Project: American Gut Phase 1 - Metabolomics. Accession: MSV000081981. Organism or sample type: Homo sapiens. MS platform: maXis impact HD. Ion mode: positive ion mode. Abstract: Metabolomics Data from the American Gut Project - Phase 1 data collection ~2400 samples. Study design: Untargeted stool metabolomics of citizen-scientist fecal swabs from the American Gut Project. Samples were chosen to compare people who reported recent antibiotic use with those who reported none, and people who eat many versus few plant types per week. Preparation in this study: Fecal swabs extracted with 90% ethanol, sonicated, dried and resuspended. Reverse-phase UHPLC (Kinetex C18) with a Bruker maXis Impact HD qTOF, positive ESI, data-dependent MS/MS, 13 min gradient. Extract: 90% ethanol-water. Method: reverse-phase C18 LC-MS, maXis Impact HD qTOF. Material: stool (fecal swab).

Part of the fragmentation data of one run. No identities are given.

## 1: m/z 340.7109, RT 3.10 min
80.0536 Th, 14
87.0429 Th, 7
89.0580 Th, 100
102.0665 Th, 19
124.0790 Th, 16
133.0839 Th, 75
146.0920 Th, 9
155.0972 Th, 24
177.1102 Th, 39
221.1392 Th, 8

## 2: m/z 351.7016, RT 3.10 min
87.0416 Th, 6
89.0579 Th, 100
133.0842 Th, 63
144.0763 Th, 43
166.0894 Th, 62
177.1096 Th, 28
188.1006 Th, 26
210.1141 Th, 14
221.1357 Th, 10
232.1267 Th, 5

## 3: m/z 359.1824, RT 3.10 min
89.0580 Th, 22
133.0840 Th, 15
144.0744 Th, 14
166.0896 Th, 12
188.1027 Th, 8
233.0681 Th, 8
277.0956 Th, 7
337.1668 Th, 6
351.2017 Th, 7
359.1835 Th, 100

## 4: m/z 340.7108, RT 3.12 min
80.0527 Th, 22
87.0422 Th, 9
89.0582 Th, 81
102.0665 Th, 17
124.0794 Th, 29
133.0841 Th, 100
146.0932 Th, 16
155.0977 Th, 22
177.1095 Th, 40
199.1240 Th, 10

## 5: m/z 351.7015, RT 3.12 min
89.0573 Th, 100
133.0850 Th, 59
144.0758 Th, 63
155.1009 Th, 5
166.0893 Th, 60
177.1090 Th, 30
188.1041 Th, 24
210.1114 Th, 9
221.1357 Th, 20
232.1275 Th, 8

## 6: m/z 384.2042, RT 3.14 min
89.0576 Th, 7
133.0840 Th, 4
144.0754 Th, 3
166.0894 Th, 4
177.1105 Th, 2
188.1006 Th, 3
373.2133 Th, 2
381.6965 Th, 6
382.2010 Th, 2
384.2043 Th, 100

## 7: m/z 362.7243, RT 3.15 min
80.0532 Th, 19
87.0425 Th, 8
89.0581 Th, 100
102.0667 Th, 19
124.0794 Th, 21
133.0845 Th, 90
146.0936 Th, 10
155.0980 Th, 28
177.1107 Th, 43
221.1375 Th, 10

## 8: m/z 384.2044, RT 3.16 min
89.0574 Th, 6
133.0844 Th, 6
144.0751 Th, 2
166.0877 Th, 4
188.1023 Th, 2
210.1167 Th, 3
373.7163 Th, 2
381.6995 Th, 6
382.1980 Th, 3
384.2043 Th, 100

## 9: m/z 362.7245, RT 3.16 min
80.0528 Th, 20
89.0579 Th, 100
102.0663 Th, 21
111.0716 Th, 8
124.0790 Th, 20
133.0843 Th, 88
146.0936 Th, 13
155.0978 Th, 21
177.1108 Th, 44
221.1371 Th, 10

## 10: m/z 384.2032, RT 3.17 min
89.0576 Th, 10
103.0374 Th, 1
133.0853 Th, 6
144.0763 Th, 5
166.0887 Th, 2
177.1114 Th, 3
188.1050 Th, 4
381.6974 Th, 6
382.1906 Th, 2
384.2037 Th, 100

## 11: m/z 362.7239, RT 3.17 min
80.0535 Th, 21
89.0581 Th, 100
102.0674 Th, 19
124.0791 Th, 30
133.0839 Th, 72
146.0923 Th, 9
155.0991 Th, 25
177.1100 Th, 37
199.1237 Th, 12
221.1388 Th, 9

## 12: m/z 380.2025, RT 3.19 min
89.0582 Th, 100
103.0364 Th, 48
133.0846 Th, 59
144.0751 Th, 44
166.0891 Th, 33
173.0757 Th, 25
177.1127 Th, 42
188.0983 Th, 27
362.2299 Th, 26
373.2140 Th, 32

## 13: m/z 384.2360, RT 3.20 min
80.0526 Th, 16
89.0578 Th, 89
102.0663 Th, 22
124.0796 Th, 19
133.0843 Th, 100
146.0921 Th, 14
155.0979 Th, 22
177.1107 Th, 49
199.1245 Th, 18
221.1371 Th, 15

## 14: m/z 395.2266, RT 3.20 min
89.0581 Th, 100
133.0847 Th, 68
144.0751 Th, 41
155.0968 Th, 7
166.0889 Th, 45
177.1104 Th, 36
188.1028 Th, 27
210.1145 Th, 12
221.1371 Th, 24
232.1295 Th, 10

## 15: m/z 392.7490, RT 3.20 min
89.0583 Th, 100
133.0843 Th, 88
144.0747 Th, 26
155.0974 Th, 17
166.0894 Th, 27
177.1111 Th, 52
199.1242 Th, 19
221.1363 Th, 21
243.1507 Th, 16
391.1925 Th, 18

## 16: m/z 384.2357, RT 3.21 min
87.0426 Th, 10
89.0581 Th, 82
102.0662 Th, 18
124.0792 Th, 19
133.0842 Th, 100
146.0930 Th, 12
155.0974 Th, 35
177.1109 Th, 52
199.1232 Th, 12
221.1366 Th, 12

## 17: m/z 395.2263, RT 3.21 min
89.0580 Th, 100
102.0656 Th, 7
133.0840 Th, 82
144.0749 Th, 33
166.0882 Th, 37
177.1109 Th, 28
188.1013 Th, 33
210.1151 Th, 17
221.1367 Th, 15
232.1304 Th, 8

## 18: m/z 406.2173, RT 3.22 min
89.0587 Th, 8
133.0839 Th, 7
166.0886 Th, 5
177.1091 Th, 5
188.1019 Th, 3
210.1134 Th, 3
395.2272 Th, 4
403.7081 Th, 9
404.2149 Th, 3
406.2165 Th, 100

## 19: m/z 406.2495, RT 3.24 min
80.0530 Th, 22
89.0583 Th, 90
102.0666 Th, 20
124.0798 Th, 16
133.0842 Th, 100
146.0938 Th, 12
155.0984 Th, 34
177.1113 Th, 53
199.1256 Th, 16
221.1399 Th, 14

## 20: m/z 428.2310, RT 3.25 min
89.0583 Th, 9
133.0833 Th, 7
144.0747 Th, 3
166.0884 Th, 6
177.1104 Th, 3
188.1017 Th, 5
254.1405 Th, 3
417.2406 Th, 4
425.7252 Th, 10
428.2304 Th, 100

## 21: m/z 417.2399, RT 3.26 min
89.0579 Th, 100
133.0848 Th, 76
144.0751 Th, 37
155.0975 Th, 12
166.0887 Th, 48
177.1101 Th, 45
188.1014 Th, 31
210.1172 Th, 24
221.1379 Th, 11
232.1282 Th, 9

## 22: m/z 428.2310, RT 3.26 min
89.0584 Th, 9
133.0851 Th, 9
144.0745 Th, 4
166.0887 Th, 6
188.1042 Th, 6
210.1139 Th, 3
417.2434 Th, 3
425.7235 Th, 10
426.2257 Th, 4
428.2300 Th, 100

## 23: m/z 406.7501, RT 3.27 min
80.0526 Th, 16
89.0580 Th, 100
102.0668 Th, 11
124.0788 Th, 22
133.0847 Th, 81
146.0901 Th, 7
155.0971 Th, 17
177.1112 Th, 61
199.1239 Th, 16
221.1384 Th, 19

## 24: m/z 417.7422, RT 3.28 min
89.0582 Th, 100
133.0844 Th, 70
144.0737 Th, 50
166.0915 Th, 37
177.1087 Th, 40
188.1030 Th, 45
210.1154 Th, 25
232.1310 Th, 37
261.1271 Th, 11
276.1552 Th, 14

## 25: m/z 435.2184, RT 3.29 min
89.0589 Th, 71
102.0658 Th, 21
133.0839 Th, 70
177.1115 Th, 54
188.1034 Th, 13
199.1250 Th, 23
221.1407 Th, 17
243.1506 Th, 12
265.1683 Th, 12
435.2210 Th, 100

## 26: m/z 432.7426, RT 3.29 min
89.0584 Th, 100
102.0677 Th, 18
103.0376 Th, 16
133.0867 Th, 39
144.0753 Th, 15
177.1092 Th, 19
210.1181 Th, 21
221.1357 Th, 14
232.1338 Th, 16
424.2299 Th, 21

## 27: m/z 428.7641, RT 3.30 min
80.0534 Th, 16
87.0422 Th, 13
89.0581 Th, 100
102.0660 Th, 16
124.0784 Th, 15
133.0841 Th, 96
155.0986 Th, 36
177.1112 Th, 70
199.1259 Th, 15
221.1373 Th, 23

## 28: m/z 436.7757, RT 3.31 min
89.0584 Th, 90
133.0849 Th, 100
144.0741 Th, 19
166.0880 Th, 26
175.0962 Th, 14
177.1103 Th, 37
188.1008 Th, 15
199.1245 Th, 21
210.1169 Th, 14
221.1402 Th, 32

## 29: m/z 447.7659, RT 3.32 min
89.0574 Th, 100
133.0842 Th, 77
144.0740 Th, 18
166.0889 Th, 54
177.1119 Th, 30
188.1046 Th, 22
210.1168 Th, 24
232.1263 Th, 36
240.1104 Th, 19
439.2519 Th, 44

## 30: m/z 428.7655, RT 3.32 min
80.0532 Th, 23
89.0581 Th, 91
102.0647 Th, 16
124.0795 Th, 29
133.0847 Th, 100
146.0921 Th, 25
155.0968 Th, 28
177.1094 Th, 65
199.1230 Th, 19
221.1323 Th, 16

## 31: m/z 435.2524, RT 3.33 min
89.0581 Th, 100
102.0667 Th, 28
103.0366 Th, 44
133.0837 Th, 76
146.0928 Th, 16
155.0968 Th, 45
177.1125 Th, 80
199.1222 Th, 23
221.1385 Th, 53
265.1645 Th, 17

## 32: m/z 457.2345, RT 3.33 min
87.0423 Th, 7
89.0578 Th, 34
103.0360 Th, 9
133.0835 Th, 41
177.1115 Th, 22
210.1078 Th, 7
221.1367 Th, 20
232.1311 Th, 8
450.2747 Th, 7
457.2334 Th, 100

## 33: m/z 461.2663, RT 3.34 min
89.0577 Th, 100
133.0839 Th, 74
144.0749 Th, 34
155.0981 Th, 13
166.0890 Th, 38
177.1109 Th, 40
188.1010 Th, 32
210.1150 Th, 20
221.1372 Th, 16
232.1312 Th, 16

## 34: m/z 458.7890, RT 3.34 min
89.0577 Th, 100
133.0849 Th, 78
144.0757 Th, 24
166.0885 Th, 29
177.1107 Th, 51
188.1030 Th, 18
221.1354 Th, 27
265.1636 Th, 12
450.2782 Th, 11
457.2303 Th, 27

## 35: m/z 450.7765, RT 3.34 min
80.0535 Th, 19
89.0577 Th, 95
102.0658 Th, 19
124.0792 Th, 12
133.0841 Th, 100
146.0923 Th, 13
155.0974 Th, 24
177.1111 Th, 62
199.1242 Th, 14
221.1380 Th, 17

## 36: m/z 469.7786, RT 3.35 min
89.0582 Th, 100
133.0851 Th, 82
144.0751 Th, 31
166.0881 Th, 49
177.1100 Th, 60
188.1020 Th, 53
210.1142 Th, 34
276.1566 Th, 18
461.2652 Th, 80
461.7712 Th, 36

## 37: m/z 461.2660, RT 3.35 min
89.0580 Th, 100
133.0840 Th, 70
144.0748 Th, 38
166.0892 Th, 33
177.1101 Th, 42
188.1030 Th, 26
210.1171 Th, 14
221.1390 Th, 21
232.1304 Th, 15
461.2677 Th, 11

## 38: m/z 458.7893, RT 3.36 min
89.0581 Th, 100
133.0849 Th, 70
144.0753 Th, 18
166.0891 Th, 25
177.1111 Th, 34
188.1010 Th, 14
199.1241 Th, 16
210.1167 Th, 13
221.1382 Th, 28
457.2346 Th, 32

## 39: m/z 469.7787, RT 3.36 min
89.0578 Th, 100
133.0843 Th, 92
166.0892 Th, 64
177.1101 Th, 66
188.1029 Th, 43
210.1122 Th, 62
221.1421 Th, 16
232.1319 Th, 55
254.1421 Th, 16
461.2677 Th, 87

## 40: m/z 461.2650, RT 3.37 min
89.0579 Th, 100
133.0843 Th, 76
144.0754 Th, 21
166.0881 Th, 35
177.1112 Th, 40
178.1129 Th, 9
188.1042 Th, 19
210.1136 Th, 18
221.1371 Th, 19
232.1276 Th, 17

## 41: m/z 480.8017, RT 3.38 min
87.0433 Th, 15
89.0580 Th, 78
133.0844 Th, 100
144.0753 Th, 27
166.0895 Th, 26
177.1094 Th, 56
188.1024 Th, 35
210.1167 Th, 18
221.1369 Th, 14
479.2481 Th, 49

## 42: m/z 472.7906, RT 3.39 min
80.0534 Th, 13
89.0578 Th, 100
102.0659 Th, 15
124.0787 Th, 11
131.0690 Th, 10
133.0837 Th, 87
155.0977 Th, 41
177.1103 Th, 57
199.1246 Th, 31
221.1376 Th, 24

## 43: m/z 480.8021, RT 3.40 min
89.0580 Th, 88
133.0843 Th, 100
166.0875 Th, 20
177.1098 Th, 57
188.1027 Th, 27
199.1248 Th, 24
210.1162 Th, 18
221.1376 Th, 34
232.1283 Th, 22
479.2439 Th, 37

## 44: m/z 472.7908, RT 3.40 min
87.0420 Th, 19
89.0579 Th, 100
102.0668 Th, 19
133.0835 Th, 84
155.0981 Th, 21
168.1069 Th, 11
177.1109 Th, 47
199.1252 Th, 18
221.1385 Th, 17
309.1863 Th, 11

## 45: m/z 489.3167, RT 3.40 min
89.0580 Th, 40
103.0374 Th, 27
133.0837 Th, 100
166.0891 Th, 47
173.0793 Th, 18
177.1112 Th, 34
178.1138 Th, 23
480.8027 Th, 18
483.2781 Th, 51
487.2679 Th, 37

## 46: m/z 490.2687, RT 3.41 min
89.0582 Th, 97
103.0375 Th, 63
133.0844 Th, 100
144.0738 Th, 35
166.0895 Th, 30
177.1111 Th, 74
188.1006 Th, 37
210.1160 Th, 39
483.2750 Th, 25
487.2703 Th, 21

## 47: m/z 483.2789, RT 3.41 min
89.0577 Th, 100
124.0788 Th, 17
133.0844 Th, 74
144.0754 Th, 30
166.0883 Th, 43
177.1111 Th, 73
188.1008 Th, 27
199.1233 Th, 15
210.1160 Th, 14
232.1286 Th, 21

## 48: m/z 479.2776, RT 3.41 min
89.0575 Th, 100
102.0645 Th, 16
103.0368 Th, 49
133.0844 Th, 91
146.0936 Th, 19
155.0968 Th, 18
177.1089 Th, 45
199.1241 Th, 35
221.1382 Th, 33
309.1928 Th, 14

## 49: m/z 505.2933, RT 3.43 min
89.0580 Th, 100
133.0848 Th, 73
144.0751 Th, 21
166.0885 Th, 46
177.1103 Th, 60
188.1021 Th, 42
199.1249 Th, 13
210.1159 Th, 30
221.1370 Th, 20
232.1288 Th, 16

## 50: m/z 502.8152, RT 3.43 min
89.0582 Th, 100
133.0836 Th, 94
166.0882 Th, 20
177.1112 Th, 49
188.1003 Th, 28
199.1239 Th, 19
210.1154 Th, 15
221.1364 Th, 23
232.1283 Th, 15
501.2610 Th, 55

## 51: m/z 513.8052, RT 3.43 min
89.0582 Th, 100
133.0831 Th, 78
144.0744 Th, 41
166.0898 Th, 27
177.1097 Th, 29
210.1161 Th, 42
221.1398 Th, 23
232.1293 Th, 28
505.2899 Th, 65
505.7959 Th, 27

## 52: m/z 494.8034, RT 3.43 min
89.0581 Th, 100
102.0676 Th, 18
124.0801 Th, 18
133.0842 Th, 95
146.0936 Th, 11
155.0987 Th, 40
177.1108 Th, 65
199.1238 Th, 33
221.1364 Th, 25
243.1496 Th, 11

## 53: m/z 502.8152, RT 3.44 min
89.0578 Th, 93
133.0841 Th, 100
144.0761 Th, 24
166.0905 Th, 21
177.1108 Th, 50
188.1011 Th, 25
210.1169 Th, 17
221.1363 Th, 22
232.1289 Th, 17
501.2565 Th, 23

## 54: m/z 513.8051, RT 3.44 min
89.0578 Th, 100
133.0830 Th, 55
144.0749 Th, 18
166.0894 Th, 23
177.1102 Th, 51
210.1180 Th, 33
232.1280 Th, 30
254.1426 Th, 25
505.2934 Th, 49
505.7956 Th, 28

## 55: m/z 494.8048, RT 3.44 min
80.0530 Th, 21
89.0579 Th, 78
102.0673 Th, 16
124.0790 Th, 16
133.0840 Th, 100
146.0938 Th, 23
155.0985 Th, 32
177.1105 Th, 51
199.1234 Th, 27
221.1384 Th, 12

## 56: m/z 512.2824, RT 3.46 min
89.0576 Th, 100
103.0360 Th, 36
133.0845 Th, 75
144.0752 Th, 31
166.0888 Th, 43
177.1102 Th, 49
210.1131 Th, 18
217.1038 Th, 13
254.1406 Th, 19
265.1617 Th, 13

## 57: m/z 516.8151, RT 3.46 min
89.0578 Th, 100
102.0648 Th, 12
124.0795 Th, 11
133.0836 Th, 75
146.0938 Th, 11
155.0986 Th, 26
177.1106 Th, 69
199.1224 Th, 31
221.1370 Th, 29
265.1623 Th, 10

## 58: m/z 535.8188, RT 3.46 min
89.0583 Th, 78
133.0849 Th, 100
166.0879 Th, 39
177.1108 Th, 38
188.1004 Th, 23
221.1378 Th, 25
232.1292 Th, 34
254.1422 Th, 24
527.3048 Th, 75
527.8102 Th, 56

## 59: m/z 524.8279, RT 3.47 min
89.0579 Th, 89
133.0838 Th, 100
144.0745 Th, 28
166.0891 Th, 24
177.1101 Th, 69
188.1028 Th, 53
210.1144 Th, 16
221.1375 Th, 22
232.1266 Th, 19
523.2744 Th, 66

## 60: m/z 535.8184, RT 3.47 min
89.0573 Th, 76
133.0842 Th, 69
144.0755 Th, 28
166.0902 Th, 47
177.1100 Th, 43
210.1162 Th, 35
232.1257 Th, 24
527.3048 Th, 70
527.8063 Th, 64
535.8130 Th, 100

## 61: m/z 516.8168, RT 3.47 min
87.0421 Th, 15
89.0579 Th, 85
102.0651 Th, 27
124.0793 Th, 18
133.0843 Th, 100
155.0979 Th, 37
177.1120 Th, 70
199.1234 Th, 26
221.1354 Th, 21
243.1499 Th, 15

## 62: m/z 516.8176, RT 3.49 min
80.0544 Th, 10
89.0579 Th, 76
102.0656 Th, 18
124.0789 Th, 12
133.0845 Th, 100
155.0981 Th, 32
177.1100 Th, 68
199.1238 Th, 18
221.1397 Th, 33
265.1646 Th, 14

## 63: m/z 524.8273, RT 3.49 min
89.0582 Th, 100
124.0765 Th, 19
133.0840 Th, 89
166.0903 Th, 21
177.1107 Th, 57
199.1207 Th, 21
210.1159 Th, 20
221.1366 Th, 38
254.1383 Th, 18
523.2676 Th, 31

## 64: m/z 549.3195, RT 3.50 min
89.0581 Th, 92
133.0847 Th, 100
144.0760 Th, 18
166.0890 Th, 38
177.1103 Th, 55
188.1015 Th, 27
210.1153 Th, 26
221.1373 Th, 19
232.1264 Th, 22
254.1426 Th, 28

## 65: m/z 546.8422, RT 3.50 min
89.0578 Th, 81
133.0843 Th, 100
144.0756 Th, 22
166.0890 Th, 20
177.1106 Th, 44
188.1038 Th, 23
210.1169 Th, 19
221.1346 Th, 16
232.1280 Th, 20
545.2864 Th, 58

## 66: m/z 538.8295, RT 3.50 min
80.0535 Th, 15
89.0583 Th, 96
124.0795 Th, 27
133.0839 Th, 100
146.0944 Th, 15
155.0985 Th, 24
177.1104 Th, 89
199.1240 Th, 35
221.1373 Th, 36
243.1490 Th, 20

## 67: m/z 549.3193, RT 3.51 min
89.0581 Th, 100
133.0840 Th, 82
144.0754 Th, 29
166.0880 Th, 39
177.1105 Th, 56
188.1017 Th, 51
210.1156 Th, 34
221.1368 Th, 30
232.1285 Th, 25
254.1401 Th, 21

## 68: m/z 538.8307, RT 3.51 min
80.0528 Th, 17
89.0585 Th, 92
102.0663 Th, 22
133.0844 Th, 100
155.0973 Th, 22
177.1113 Th, 61
199.1238 Th, 22
221.1372 Th, 41
243.1498 Th, 16
265.1659 Th, 12

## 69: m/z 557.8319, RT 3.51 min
89.0582 Th, 77
133.0843 Th, 100
166.0865 Th, 21
177.1099 Th, 61
232.1304 Th, 20
254.1387 Th, 23
276.1522 Th, 26
549.3203 Th, 66
549.8245 Th, 33
557.8259 Th, 100

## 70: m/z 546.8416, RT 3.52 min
87.0412 Th, 11
89.0583 Th, 100
133.0845 Th, 74
144.0766 Th, 13
166.0899 Th, 13
177.1118 Th, 32
210.1147 Th, 18
221.1357 Th, 14
545.2877 Th, 36
546.8405 Th, 11

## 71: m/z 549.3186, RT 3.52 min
89.0581 Th, 59
133.0842 Th, 100
166.0902 Th, 34
177.1112 Th, 68
188.1008 Th, 37
210.1156 Th, 25
221.1352 Th, 28
232.1279 Th, 25
276.1562 Th, 17
549.3144 Th, 17

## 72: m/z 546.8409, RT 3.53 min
87.0440 Th, 22
89.0583 Th, 78
103.0368 Th, 36
133.0845 Th, 100
147.0636 Th, 18
177.1095 Th, 43
188.1013 Th, 18
210.1136 Th, 22
221.1381 Th, 39
545.2874 Th, 22

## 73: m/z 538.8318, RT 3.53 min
87.0418 Th, 23
89.0579 Th, 100
124.0786 Th, 14
133.0845 Th, 96
155.0977 Th, 27
168.1086 Th, 15
177.1124 Th, 52
199.1240 Th, 29
221.1401 Th, 41
243.1460 Th, 13

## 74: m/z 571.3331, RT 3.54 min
87.0423 Th, 19
89.0582 Th, 89
133.0843 Th, 100
166.0887 Th, 37
177.1098 Th, 37
188.1024 Th, 39
210.1157 Th, 30
221.1371 Th, 27
232.1295 Th, 24
568.3017 Th, 18

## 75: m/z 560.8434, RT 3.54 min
80.0536 Th, 18
89.0583 Th, 76
124.0799 Th, 11
133.0843 Th, 100
155.0982 Th, 20
177.1098 Th, 52
199.1246 Th, 26
221.1386 Th, 24
243.1505 Th, 16
265.1657 Th, 10

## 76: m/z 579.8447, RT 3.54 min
89.0581 Th, 83
133.0832 Th, 72
144.0732 Th, 22
177.1104 Th, 37
188.1014 Th, 25
210.1158 Th, 20
571.3318 Th, 43
571.8351 Th, 52
572.3339 Th, 25
579.8502 Th, 100

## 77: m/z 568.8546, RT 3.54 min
87.0444 Th, 18
89.0580 Th, 72
133.0846 Th, 100
166.0876 Th, 22
177.1120 Th, 55
188.1014 Th, 21
210.1167 Th, 22
221.1371 Th, 38
232.1284 Th, 18
567.2998 Th, 56

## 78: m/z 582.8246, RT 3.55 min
89.0583 Th, 9
133.0835 Th, 21
177.1120 Th, 8
254.1431 Th, 8
571.3316 Th, 8
571.8360 Th, 14
579.3164 Th, 11
579.8415 Th, 29
580.3427 Th, 14
582.8268 Th, 100

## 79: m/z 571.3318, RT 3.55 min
89.0583 Th, 91
133.0844 Th, 100
144.0751 Th, 23
166.0866 Th, 29
177.1101 Th, 58
188.1005 Th, 36
210.1149 Th, 19
221.1400 Th, 29
232.1288 Th, 27
276.1565 Th, 21

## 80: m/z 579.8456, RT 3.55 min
89.0578 Th, 100
133.0844 Th, 79
177.1103 Th, 49
193.0507 Th, 23
221.1393 Th, 18
232.1297 Th, 25
243.1498 Th, 16
571.3279 Th, 41
571.8320 Th, 16
579.8460 Th, 55

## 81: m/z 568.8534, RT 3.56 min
87.0432 Th, 26
89.0581 Th, 92
133.0853 Th, 100
144.0750 Th, 27
166.0908 Th, 26
177.1119 Th, 72
210.1143 Th, 38
221.1349 Th, 28
232.1258 Th, 29
567.3013 Th, 71

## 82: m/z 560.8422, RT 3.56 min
87.0441 Th, 21
89.0583 Th, 92
102.0664 Th, 17
133.0839 Th, 100
134.0858 Th, 16
155.0967 Th, 19
177.1112 Th, 67
199.1243 Th, 46
221.1385 Th, 45
243.1531 Th, 16

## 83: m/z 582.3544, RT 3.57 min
89.0579 Th, 79
124.0795 Th, 19
133.0848 Th, 100
155.0977 Th, 32
177.1110 Th, 71
199.1229 Th, 24
221.1373 Th, 45
243.1517 Th, 27
265.1655 Th, 28
580.3428 Th, 15

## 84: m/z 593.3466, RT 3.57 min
89.0576 Th, 89
133.0844 Th, 100
144.0765 Th, 26
166.0885 Th, 33
177.1118 Th, 68
210.1144 Th, 21
221.1362 Th, 24
232.1275 Th, 35
589.8170 Th, 21
593.3524 Th, 21

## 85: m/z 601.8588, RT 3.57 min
87.0428 Th, 19
89.0577 Th, 78
133.0846 Th, 79
177.1108 Th, 31
254.1383 Th, 25
590.8732 Th, 23
591.3781 Th, 21
593.3471 Th, 54
593.8521 Th, 24
601.8570 Th, 100

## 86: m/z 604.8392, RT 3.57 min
89.0571 Th, 24
133.0841 Th, 11
166.0897 Th, 11
188.1024 Th, 10
593.3505 Th, 8
601.3265 Th, 12
601.8519 Th, 30
602.3632 Th, 18
602.8644 Th, 10
604.8387 Th, 100

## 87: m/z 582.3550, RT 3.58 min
89.0579 Th, 81
102.0651 Th, 17
133.0843 Th, 100
155.0972 Th, 23
177.1117 Th, 91
199.1243 Th, 33
221.1374 Th, 47
243.1521 Th, 15
265.1634 Th, 19
579.8441 Th, 12

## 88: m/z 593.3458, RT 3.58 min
89.0580 Th, 63
133.0835 Th, 100
144.0753 Th, 23
166.0896 Th, 31
177.1120 Th, 44
188.1010 Th, 31
210.1163 Th, 23
221.1373 Th, 21
232.1292 Th, 25
589.8262 Th, 17

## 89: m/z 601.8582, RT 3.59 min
89.0572 Th, 96
133.0844 Th, 100
144.0776 Th, 12
177.1089 Th, 26
232.1269 Th, 15
276.1587 Th, 13
590.8661 Th, 16
593.3448 Th, 39
593.8524 Th, 31
601.8565 Th, 70

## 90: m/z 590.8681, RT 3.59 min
89.0577 Th, 100
133.0839 Th, 98
166.0857 Th, 34
177.1098 Th, 55
199.1209 Th, 23
210.1155 Th, 23
221.1379 Th, 40
265.1634 Th, 24
276.1511 Th, 22
589.3161 Th, 60

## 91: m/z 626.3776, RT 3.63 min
80.0529 Th, 14
89.0574 Th, 49
124.0805 Th, 12
133.0849 Th, 39
177.1095 Th, 28
221.1373 Th, 32
623.0316 Th, 100
623.8688 Th, 19
624.0321 Th, 34
624.3738 Th, 15

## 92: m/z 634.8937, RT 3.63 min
87.0432 Th, 22
89.0585 Th, 100
133.0839 Th, 83
166.0887 Th, 28
177.1115 Th, 55
210.1191 Th, 17
221.1392 Th, 30
298.1753 Th, 15
309.1871 Th, 13
633.3359 Th, 43

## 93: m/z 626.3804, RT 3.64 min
89.0586 Th, 40
124.0784 Th, 14
131.0686 Th, 12
133.0840 Th, 60
177.1115 Th, 49
199.1241 Th, 20
221.1374 Th, 24
265.1609 Th, 12
623.0305 Th, 100
624.0314 Th, 22

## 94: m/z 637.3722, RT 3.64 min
89.0574 Th, 70
133.0844 Th, 100
177.1099 Th, 38
221.1356 Th, 24
232.1274 Th, 20
254.1406 Th, 25
265.1648 Th, 19
276.1563 Th, 20
633.8403 Th, 18
637.3770 Th, 37

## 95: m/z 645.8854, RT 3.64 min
89.0578 Th, 60
133.0845 Th, 70
177.1082 Th, 40
221.1334 Th, 20
298.1751 Th, 17
365.2056 Th, 24
637.3734 Th, 34
637.8746 Th, 18
638.3799 Th, 18
645.8847 Th, 100

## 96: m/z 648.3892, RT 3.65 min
87.0407 Th, 30
89.0578 Th, 63
133.0850 Th, 100
177.1093 Th, 64
221.1382 Th, 37
243.1577 Th, 18
265.1637 Th, 18
637.3745 Th, 27
645.8831 Th, 37
646.3802 Th, 26

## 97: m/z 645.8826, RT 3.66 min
87.0415 Th, 28
89.0581 Th, 100
133.0849 Th, 66
172.1323 Th, 21
177.1105 Th, 50
199.1222 Th, 27
221.1360 Th, 34
243.1492 Th, 21
365.2064 Th, 19
645.8888 Th, 33

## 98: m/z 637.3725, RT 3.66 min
89.0579 Th, 90
117.0897 Th, 12
133.0842 Th, 100
144.0763 Th, 20
146.0947 Th, 11
147.0625 Th, 12
177.1124 Th, 37
232.1331 Th, 11
265.1642 Th, 14
365.2079 Th, 20

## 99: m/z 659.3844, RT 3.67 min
89.0584 Th, 31
133.0846 Th, 100
144.0757 Th, 23
177.1113 Th, 55
188.1010 Th, 20
210.1199 Th, 24
221.1382 Th, 25
232.1294 Th, 22
276.1562 Th, 29
659.3781 Th, 19

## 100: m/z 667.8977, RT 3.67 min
89.0591 Th, 23
133.0841 Th, 25
177.1109 Th, 25
221.1361 Th, 26
305.1820 Th, 15
365.2086 Th, 51
656.9006 Th, 19
659.3864 Th, 23
665.4250 Th, 24
667.8990 Th, 100

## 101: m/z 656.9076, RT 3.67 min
89.0577 Th, 100
133.0844 Th, 67
155.0998 Th, 21
177.1123 Th, 60
188.1043 Th, 31
265.1589 Th, 26
365.2086 Th, 21
653.8767 Th, 29
655.3538 Th, 63
656.9109 Th, 32

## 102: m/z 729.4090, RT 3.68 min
166.0863 Th, 3
172.1322 Th, 44
173.1364 Th, 6
231.1689 Th, 1
259.1788 Th, 4
305.1849 Th, 13
306.1924 Th, 3
365.2062 Th, 100
366.2068 Th, 26
367.2092 Th, 4

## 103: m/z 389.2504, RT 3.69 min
188.0656 Th, 3
240.1161 Th, 2
260.9621 Th, 2
332.1063 Th, 2
372.1806 Th, 3
386.7617 Th, 2
387.1489 Th, 2
387.1894 Th, 24
387.2408 Th, 3
389.2500 Th, 100

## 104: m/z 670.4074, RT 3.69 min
89.0571 Th, 46
133.0839 Th, 100
177.1086 Th, 58
199.1245 Th, 34
221.1386 Th, 36
243.1500 Th, 30
265.1614 Th, 22
365.2078 Th, 19
667.9053 Th, 17
668.3998 Th, 29

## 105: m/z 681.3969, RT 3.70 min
89.0581 Th, 43
133.0841 Th, 100
166.0896 Th, 26
172.1323 Th, 19
177.1099 Th, 59
188.1028 Th, 20
232.1322 Th, 29
276.1604 Th, 26
365.2047 Th, 33
678.9238 Th, 27

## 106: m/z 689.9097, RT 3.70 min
89.0574 Th, 81
133.0872 Th, 100
144.0751 Th, 36
159.1118 Th, 24
166.0899 Th, 75
172.1331 Th, 59
177.1101 Th, 43
365.2055 Th, 93
682.2615 Th, 32
687.4413 Th, 71

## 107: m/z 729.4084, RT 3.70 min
89.0589 Th, 3
172.1325 Th, 48
173.1391 Th, 3
259.1787 Th, 4
305.1825 Th, 4
306.1823 Th, 4
365.2083 Th, 100
366.2140 Th, 15
367.2057 Th, 4
727.4036 Th, 5

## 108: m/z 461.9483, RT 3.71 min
80.0536 Th, 15
89.0576 Th, 91
102.0662 Th, 21
124.0792 Th, 20
133.0838 Th, 100
146.0941 Th, 18
155.0995 Th, 40
168.1059 Th, 18
177.1110 Th, 23
221.1372 Th, 19

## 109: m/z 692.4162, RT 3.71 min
89.0584 Th, 85
133.0837 Th, 100
177.1112 Th, 58
199.1232 Th, 18
221.1363 Th, 42
243.1513 Th, 15
265.1623 Th, 14
681.4048 Th, 14
689.9104 Th, 46
690.4186 Th, 28

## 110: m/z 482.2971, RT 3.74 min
80.0514 Th, 20
89.0582 Th, 100
102.0656 Th, 21
124.0795 Th, 27
133.0836 Th, 92
155.0965 Th, 18
177.1116 Th, 40
188.1013 Th, 33
199.1267 Th, 22
221.1381 Th, 29

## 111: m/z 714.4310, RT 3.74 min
89.0574 Th, 94
124.0806 Th, 18
133.0853 Th, 100
144.0826 Th, 13
155.1022 Th, 15
157.0852 Th, 18
177.1097 Th, 30
221.1444 Th, 15
711.9264 Th, 25
712.4459 Th, 21

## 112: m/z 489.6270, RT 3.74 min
89.0575 Th, 100
124.0786 Th, 27
133.0840 Th, 78
144.0770 Th, 28
177.1078 Th, 26
188.0995 Th, 35
210.1151 Th, 31
254.1318 Th, 18
265.1584 Th, 19
276.1533 Th, 18

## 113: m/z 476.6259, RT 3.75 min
80.0534 Th, 29
87.0429 Th, 12
89.0582 Th, 65
102.0661 Th, 25
124.0794 Th, 19
133.0848 Th, 100
146.0945 Th, 13
155.1003 Th, 34
168.1046 Th, 17
177.1138 Th, 39

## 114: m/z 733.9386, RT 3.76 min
87.0421 Th, 37
89.0575 Th, 77
133.0840 Th, 33
177.1093 Th, 55
221.1329 Th, 25
265.1652 Th, 28
705.9401 Th, 26
731.2858 Th, 31
731.9703 Th, 26
733.9377 Th, 100

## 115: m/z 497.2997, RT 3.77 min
89.0585 Th, 33
124.0785 Th, 14
133.0843 Th, 38
144.0756 Th, 11
177.1106 Th, 24
188.1023 Th, 10
215.1270 Th, 100
391.2291 Th, 14
479.2827 Th, 23
497.3069 Th, 14

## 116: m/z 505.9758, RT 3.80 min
80.0541 Th, 36
87.0429 Th, 14
89.0577 Th, 97
124.0805 Th, 27
131.0669 Th, 13
133.0837 Th, 100
146.0910 Th, 25
155.0978 Th, 48
177.1107 Th, 69
221.1369 Th, 15

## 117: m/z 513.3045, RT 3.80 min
89.0585 Th, 58
133.0860 Th, 50
144.0767 Th, 18
166.0921 Th, 17
177.1122 Th, 46
188.1035 Th, 13
215.1277 Th, 100
221.1369 Th, 13
479.2867 Th, 16
497.2938 Th, 19

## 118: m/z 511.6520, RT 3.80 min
89.0577 Th, 56
102.0650 Th, 19
124.0803 Th, 28
133.0840 Th, 100
177.1096 Th, 53
199.1258 Th, 19
210.1176 Th, 19
215.1275 Th, 72
221.1357 Th, 24
497.2939 Th, 24
